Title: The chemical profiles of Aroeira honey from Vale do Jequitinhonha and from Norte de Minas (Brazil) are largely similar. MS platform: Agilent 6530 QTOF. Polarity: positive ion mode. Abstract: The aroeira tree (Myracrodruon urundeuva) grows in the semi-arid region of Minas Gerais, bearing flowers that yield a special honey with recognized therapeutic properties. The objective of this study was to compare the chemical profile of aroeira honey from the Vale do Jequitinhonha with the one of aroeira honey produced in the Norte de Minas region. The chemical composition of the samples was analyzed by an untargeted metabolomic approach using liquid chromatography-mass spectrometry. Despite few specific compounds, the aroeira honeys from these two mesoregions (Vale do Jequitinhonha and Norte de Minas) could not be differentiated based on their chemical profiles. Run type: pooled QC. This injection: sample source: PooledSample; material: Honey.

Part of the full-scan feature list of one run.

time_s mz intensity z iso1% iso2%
719 281.042 1.3e3 - - -
719 152.902 1.1e3 - - -
719 223.097 1.0e3 - - -
719 476.217 1.4e3 - - -
719 365.113 1.4e3 - - -
719 133.082 1.2e3 - - -
719 165.088 1.1e3 - - -
720 313.123 2.6e3 1 31 -
720 397.138 1.6e3 - - -
720 234.150 1.4e3 - - -
720 207.026 1.3e3 - - -
720 325.268 1.1e3 - - -
720 271.204 1.1e3 - - -
720 121.027 4.6e3 - - -
720 450.240 2.9e3 2 52 -
720 393.299 2.8e3 1 37 -
720 579.293 2.3e3 - - -
720 261.042 2.1e3 - - -
720 330.174 1.7e3 - - -
720 287.143 1.7e3 - - -
720 309.202 1.5e3 - - -
720 121.097 1.4e3 - - -
720 281.174 1.4e3 - - -
720 209.048 1.2e3 - - -
720 110.070 1.1e3 - - -
720 167.033 1.1e3 - - -
721 245.077 2.4e3 - - -
721 363.109 2.3e3 - - -
721 273.178 2.0e3 - - -
721 313.126 1.9e3 - - -
721 143.061 1.5e3 - - -
721 105.033 1.4e3 - - -
721 379.279 1.4e3 - - -
721 349.178 1.3e3 - - -
721 361.141 1.2e3 - - -
721 161.058 2.7e3 - - -
721 353.241 2.5e3 - - -
721 313.177 1.8e3 - - -
721 179.069 1.6e3 - - -
721 158.189 1.6e3 - - -
721 223.129 1.5e3 - - -
721 369.149 1.4e3 - - -
721 353.299 1.3e3 - - -
721 238.140 1.2e3 - - -
721 198.147 1.2e3 - - -
721 273.129 1.2e3 - - -
721 268.094 1.1e3 - - -
721 337.116 1.1e3 - - -
721 341.141 1.1e3 - - -
722 943.991 4.1e3 1 17 -
722 207.137 1.1e3 - - -
723 160.076 2.3e3 - - -
723 223.095 1.9e3 - - -
723 195.101 1.6e3 - - -
724 112.006 2.6e3 - - -
724 151.034 2.1e3 - - -
724 216.159 1.5e3 - - -
724 150.027 2.8e3 - - -
724 100.956 2.0e3 - - -
725 307.192 1.9e3 - - -
725 114.066 1.9e3 - - -
725 140.961 1.2e3 - - -
725 391.284 2.5e3 - - -
726 205.085 3.3e3 - - -
726 143.959 2.5e3 - - -
726 161.535 2.2e3 - - -
726 137.132 1.9e3 - - -
726 197.080 1.7e3 - - -
726 221.077 1.5e3 - - -
726 325.109 1.1e3 - - -
726 113.058 1.1e3 - - -
726 123.100 2.1e3 - - -
726 255.269 1.4e3 - - -
727 335.106 2.5e3 - - -
727 115.958 2.1e3 - - -
727 177.958 1.9e3 - - -
727 209.116 1.8e3 - - -
727 138.089 1.4e3 - - -
727 371.166 1.4e3 - - -
727 293.176 1.2e3 - - -
727 123.117 1.2e3 - - -
727 155.106 1.2e3 - - -
727 108.081 2.2e3 - - -
727 943.993 1.8e3 - - -
